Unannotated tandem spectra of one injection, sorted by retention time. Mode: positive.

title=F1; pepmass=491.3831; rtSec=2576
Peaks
163.172 : 13
165.106 : 19
180.939 : 8
213.094 : 7
235.011 : 14
269.225 : 6
290.174 : 10
291.293 : 12
294.158 : 6
312.215 : 20
318.242 : 14
341.358 : 28
354.916 : 10
357.391 : 9
358.999 : 24
390.842 : 6
399.398 : 20
402.952 : 51
405.091 : 17
407.055 : 7
414.373 : 35
434.072 : 14
445.449 : 8
473.540 : 100
474.461 : 74
475.931 : 19
478.895 : 20
489.459 : 21

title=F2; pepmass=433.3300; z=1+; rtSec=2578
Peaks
98.984 : 100
101.874 : 1
119.072 : 1
149.023 : 40
170.096 : 3
207.078 : 1
208.069 : 11
208.953 : 9
210.950 : 11
292.301 : 3
338.836 : 1
350.241 : 21
416.288 : 19

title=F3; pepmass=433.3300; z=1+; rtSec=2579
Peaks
99.134 : 6
127.121 : 19
141.026 : 31
148.949 : 27
170.080 : 6
205.923 : 1
207.047 : 1
208.049 : 8
208.960 : 7
210.983 : 14
261.147 : 1
272.770 : 2
274.290 : 3
275.082 : 73
289.070 : 64
293.046 : 13
307.160 : 12
318.892 : 18
320.846 : 100
321.889 : 5
322.890 : 78
324.013 : 3
345.061 : 2
349.340 : 1
350.251 : 18
373.262 : 2
415.345 : 11
416.318 : 49

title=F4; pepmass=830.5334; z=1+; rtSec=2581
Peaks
207.900 : 4
623.497 : 6
645.507 : 27
663.602 : 2
671.639 : 1
689.540 : 3
732.499 : 3
743.468 : 13
769.517 : 3
787.579 : 2
812.550 : 100
813.246 : 3

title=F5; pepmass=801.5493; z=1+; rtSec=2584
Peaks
184.003 : 35
185.144 : 15
219.235 : 32
271.202 : 5
375.232 : 14
447.134 : 4
499.193 : 6
506.440 : 19
517.315 : 11
519.146 : 4
660.623 : 33
701.497 : 6
703.274 : 14
719.878 : 2
728.671 : 22
742.538 : 17
774.259 : 22
783.681 : 100
784.771 : 14

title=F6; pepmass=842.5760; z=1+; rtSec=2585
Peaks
184.135 : 20
217.959 : 5
382.769 : 2
406.243 : 4
484.366 : 2
486.314 : 3
506.429 : 8
524.474 : 17
603.604 : 8
622.432 : 100
623.438 : 4
642.730 : 3
643.519 : 5
648.640 : 3
657.712 : 8
662.518 : 20
683.432 : 3
719.634 : 3
744.593 : 3
755.527 : 9
760.709 : 3
781.446 : 3
783.688 : 9
806.562 : 23
824.571 : 55
825.758 : 7
828.218 : 2
834.344 : 3

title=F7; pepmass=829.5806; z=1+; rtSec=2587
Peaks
184.019 : 3
203.089 : 5
219.096 : 100
490.077 : 4
505.359 : 3
527.453 : 4
545.322 : 3
622.812 : 3
644.572 : 6
645.647 : 3
662.698 : 4
671.384 : 4
688.533 : 26
706.913 : 7
709.308 : 4
717.536 : 4
727.408 : 3
731.547 : 3
742.477 : 7
743.500 : 3
749.563 : 5
750.540 : 6
770.477 : 12
784.458 : 7
786.649 : 27
811.427 : 24
812.475 : 3
820.150 : 5

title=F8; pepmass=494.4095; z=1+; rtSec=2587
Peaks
92.985 : 53
117.044 : 57
122.986 : 52
150.027 : 100
216.978 : 58
256.987 : 65
286.756 : 62
346.701 : 57
377.820 : 56

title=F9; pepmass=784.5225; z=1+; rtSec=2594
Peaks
91.989 : 2
91.992 : 3
96.968 : 3
163.111 : 8
184.073 : 100
189.024 : 3
192.952 : 3
203.142 : 10
204.148 : 5
207.994 : 3
219.174 : 53
220.177 : 21
240.969 : 3
260.163 : 9
261.166 : 6
346.177 : 7
347.181 : 9
383.987 : 3
414.740 : 3
437.336 : 8
513.070 : 3
686.426 : 11
703.706 : 3
764.696 : 3

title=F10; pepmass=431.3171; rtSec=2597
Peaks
148.040 : 2
149.175 : 3
170.125 : 7
204.094 : 6
206.067 : 20
226.212 : 3
228.254 : 6
343.214 : 16
361.184 : 5
375.088 : 4
413.430 : 4
414.323 : 100
415.477 : 9
416.659 : 4

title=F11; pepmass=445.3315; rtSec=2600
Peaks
170.011 : 3
206.105 : 45
208.192 : 5
303.369 : 5
307.141 : 13
362.295 : 100
363.334 : 5
428.389 : 84
429.218 : 31

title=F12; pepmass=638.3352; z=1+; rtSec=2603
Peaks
165.008 : 12
169.067 : 4
211.044 : 8
222.242 : 11
265.238 : 13
299.321 : 9
310.349 : 12
326.185 : 3
338.331 : 8
363.303 : 5
369.051 : 6
434.224 : 5
444.381 : 13
452.204 : 5
495.228 : 5
540.224 : 27
557.542 : 8
558.345 : 10
575.701 : 11
578.236 : 10
579.764 : 15
581.197 : 35
582.291 : 100
593.648 : 12
595.045 : 8
621.347 : 31
623.436 : 5
630.126 : 5

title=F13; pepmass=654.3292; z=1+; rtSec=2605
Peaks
179.096 : 12
239.183 : 12
255.166 : 30
268.198 : 23
272.342 : 12
296.134 : 36
302.365 : 13
313.825 : 26
341.201 : 100
369.346 : 12
370.452 : 28
385.315 : 16
418.209 : 18
437.871 : 25
443.211 : 22
465.224 : 24
469.371 : 21
474.657 : 31
513.687 : 22
517.230 : 18
520.403 : 18
524.427 : 14
571.601 : 13
580.390 : 16
591.547 : 14
610.470 : 13
637.477 : 51
646.353 : 17

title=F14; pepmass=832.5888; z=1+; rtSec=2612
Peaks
95.085 : 2
110.021 : 5
116.126 : 2
120.966 : 22
164.008 : 3
184.073 : 47
189.987 : 2
207.998 : 100
209.001 : 13
209.936 : 2
210.002 : 10
219.174 : 9
220.177 : 10
221.179 : 4
235.763 : 2
283.018 : 3
485.449 : 1
597.079 : 2
624.506 : 4
625.509 : 20
645.488 : 4
646.487 : 4
647.491 : 34
672.389 : 2
672.492 : 2
673.507 : 7
691.524 : 2
745.470 : 3

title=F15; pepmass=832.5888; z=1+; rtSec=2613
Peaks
184.066 : 4
207.989 : 19
208.947 : 2
209.977 : 2
219.065 : 6
220.179 : 12
221.109 : 5
500.361 : 2
506.001 : 2
572.694 : 2
623.640 : 2
624.575 : 4
625.612 : 23
645.439 : 7
646.593 : 19
647.525 : 100
648.427 : 4
665.606 : 3
691.610 : 7
734.532 : 18
744.290 : 12
745.469 : 54
746.698 : 2
771.713 : 2
773.613 : 2
796.739 : 2
814.628 : 39
815.787 : 2

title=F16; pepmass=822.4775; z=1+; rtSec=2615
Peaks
300.086 : 6
498.915 : 18
518.343 : 51
588.394 : 22
593.463 : 23
604.585 : 80
699.606 : 40
765.439 : 12
779.504 : 100
804.917 : 32
811.394 : 25

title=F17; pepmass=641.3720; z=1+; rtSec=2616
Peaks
188.177 : 7
194.960 : 100
231.980 : 7
321.195 : 7
339.415 : 7
341.381 : 14
359.153 : 19
365.384 : 25
383.361 : 35
384.344 : 9
401.093 : 8
438.911 : 8
482.161 : 9
483.355 : 9
484.309 : 7
536.781 : 12
537.402 : 8
553.473 : 12
567.518 : 23
578.635 : 22
579.482 : 10
581.446 : 20
583.446 : 10
610.844 : 7
623.464 : 66
624.322 : 37
632.481 : 12
636.544 : 7

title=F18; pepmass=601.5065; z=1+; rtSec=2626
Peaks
131.033 : 1
137.062 : 1
143.161 : 1
172.032 : 1
173.117 : 1
176.129 : 1
185.103 : 1
199.077 : 2
203.180 : 5
204.160 : 3
205.107 : 2
216.237 : 1
225.030 : 1
239.185 : 2
269.155 : 5
270.266 : 6
271.221 : 3
287.212 : 1
288.186 : 2
313.212 : 57
314.194 : 100
315.197 : 57
326.229 : 1
343.373 : 2
344.228 : 3
345.322 : 4
368.319 : 2
369.285 : 4

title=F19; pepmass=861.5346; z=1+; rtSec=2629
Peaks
188.072 : 3
219.213 : 3
313.225 : 3
314.292 : 3
343.327 : 3
344.252 : 6
394.435 : 3
489.259 : 3
557.433 : 5
587.978 : 4
592.346 : 4
599.578 : 21
600.500 : 36
601.524 : 100
619.769 : 4
621.333 : 3
649.650 : 5
669.281 : 2
676.626 : 10
699.708 : 3
721.457 : 6
732.591 : 3
738.892 : 3
763.482 : 77
774.612 : 4
792.389 : 8
801.812 : 3
843.804 : 7

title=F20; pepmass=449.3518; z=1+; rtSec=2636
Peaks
83.106 : 2
85.081 : 22
86.074 : 11
99.084 : 18
100.068 : 9
101.110 : 6
141.156 : 85
142.067 : 68
143.121 : 12
148.924 : 5
150.020 : 6
277.084 : 4
289.153 : 45
290.118 : 100
291.168 : 92
308.134 : 56
309.139 : 54
363.236 : 3
375.165 : 3
377.368 : 9
389.136 : 3
391.437 : 2
393.347 : 3
404.329 : 3
407.445 : 4
417.251 : 3
431.379 : 16
433.190 : 3

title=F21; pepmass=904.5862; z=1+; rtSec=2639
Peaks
268.984 : 1
286.900 : 92
287.906 : 14
313.288 : 3
599.490 : 100
600.172 : 2
640.521 : 3
647.387 : 1
648.350 : 1
649.428 : 1
665.583 : 1
717.500 : 1
719.665 : 1
732.466 : 2
741.709 : 3
806.557 : 1
815.511 : 1
844.195 : 1
859.465 : 3
885.393 : 1
886.505 : 2

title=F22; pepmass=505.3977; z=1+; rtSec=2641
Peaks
123.162 : 2
195.212 : 6
205.115 : 5
213.201 : 6
235.062 : 9
283.184 : 5
321.160 : 11
375.368 : 5
395.321 : 4
414.364 : 3
427.520 : 4
428.309 : 7
459.296 : 3
460.258 : 30
470.503 : 4
487.343 : 100
487.949 : 15
488.954 : 6

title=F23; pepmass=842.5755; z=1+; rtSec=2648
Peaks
223.016 : 6
266.206 : 13
287.198 : 12
313.273 : 15
362.298 : 19
449.249 : 12
467.306 : 15
470.356 : 10
502.709 : 9
510.283 : 9
537.104 : 10
538.651 : 7
556.495 : 6
603.608 : 35
624.732 : 26
625.520 : 8
629.530 : 10
647.589 : 8
657.576 : 40
690.624 : 7
701.609 : 10
739.349 : 7
748.650 : 17
755.193 : 8
783.471 : 10
787.112 : 24
806.686 : 17
824.643 : 100

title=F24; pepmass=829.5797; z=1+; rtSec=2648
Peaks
187.027 : 17
203.041 : 8
208.024 : 5
219.149 : 100
219.762 : 9
365.381 : 3
377.103 : 3
438.134 : 8
469.379 : 10
504.412 : 10
644.697 : 20
667.724 : 12
707.609 : 5
730.402 : 3
731.502 : 3
742.786 : 5
769.611 : 11
797.540 : 7
811.674 : 8

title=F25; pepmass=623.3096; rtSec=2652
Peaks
129.035 : 8
143.102 : 7
145.035 : 11
157.046 : 8
159.122 : 8
161.131 : 7
169.127 : 9
171.060 : 13
173.101 : 8
181.018 : 9
183.186 : 12
185.152 : 12
197.125 : 8
199.131 : 8
201.171 : 9
213.166 : 13
227.159 : 5
239.240 : 18
241.162 : 6
253.207 : 5
267.199 : 11
293.149 : 7
297.248 : 10
311.235 : 7
313.248 : 100
367.218 : 20
567.539 : 6
606.243 : 17

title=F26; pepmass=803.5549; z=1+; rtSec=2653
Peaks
184.079 : 51
204.089 : 9
219.208 : 50
220.113 : 72
221.151 : 10
277.113 : 4
311.266 : 5
327.228 : 8
383.262 : 5
431.835 : 5
438.142 : 4
503.184 : 5
561.474 : 12
567.515 : 6
617.852 : 7
644.500 : 5
649.569 : 34
660.630 : 6
662.683 : 25
681.752 : 10
700.812 : 5
729.011 : 9
730.429 : 14
742.644 : 9
746.444 : 5
760.491 : 33
785.732 : 90
786.649 : 100

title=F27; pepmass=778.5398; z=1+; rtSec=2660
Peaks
184.009 : 100
386.470 : 5
511.339 : 7
637.634 : 20
681.576 : 8

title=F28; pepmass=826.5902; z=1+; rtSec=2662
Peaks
184.011 : 33
266.228 : 10
304.888 : 14
465.205 : 13
498.179 : 28
499.348 : 17
500.452 : 19
508.364 : 8
528.665 : 13
542.312 : 18
545.335 : 5
563.240 : 13
641.304 : 7
643.629 : 6
672.581 : 5
685.679 : 4
703.796 : 15
728.511 : 11
739.409 : 30
767.696 : 35
770.651 : 10
776.448 : 12
781.690 : 16
783.576 : 15
807.691 : 10
808.533 : 100
809.514 : 20

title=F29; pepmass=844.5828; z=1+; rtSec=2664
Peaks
184.072 : 1
205.930 : 2
219.244 : 1
265.919 : 2
369.235 : 1
370.176 : 4
381.386 : 3
419.064 : 2
516.503 : 1
534.334 : 2
557.213 : 2
562.039 : 2
649.534 : 15
650.216 : 1
659.931 : 3
672.825 : 1
684.272 : 2
703.702 : 3
731.534 : 5
732.458 : 11
763.568 : 3
785.781 : 4
788.378 : 100
789.267 : 7
800.604 : 4
808.020 : 2
826.365 : 3
827.863 : 2

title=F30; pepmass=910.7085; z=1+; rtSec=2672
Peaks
227.123 : 11
283.049 : 35
419.066 : 20
432.018 : 10
440.941 : 10
505.252 : 8
584.164 : 35
625.802 : 11
628.948 : 16
647.582 : 14
648.566 : 44
649.564 : 78
650.546 : 100
651.552 : 12
653.209 : 8
668.622 : 38
703.838 : 16
725.469 : 52
752.273 : 9
823.517 : 10
825.487 : 15
826.520 : 17
855.475 : 11
862.638 : 10
867.001 : 12
877.371 : 12
892.516 : 22
893.824 : 13

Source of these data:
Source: Mus musculus
MS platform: LTQ Orbitrap Velos
Sample: extract: MPLEx chloroform/methanol, lipid phase; method: LC-MS/MS lipidomics, positive mode, C18 150 mm; strain: C57BL/6J; treatment: wild-type West Nile virus; material: brain cortex; time: 1 days
Project: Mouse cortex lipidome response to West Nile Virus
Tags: omics, lipidomics, WNV
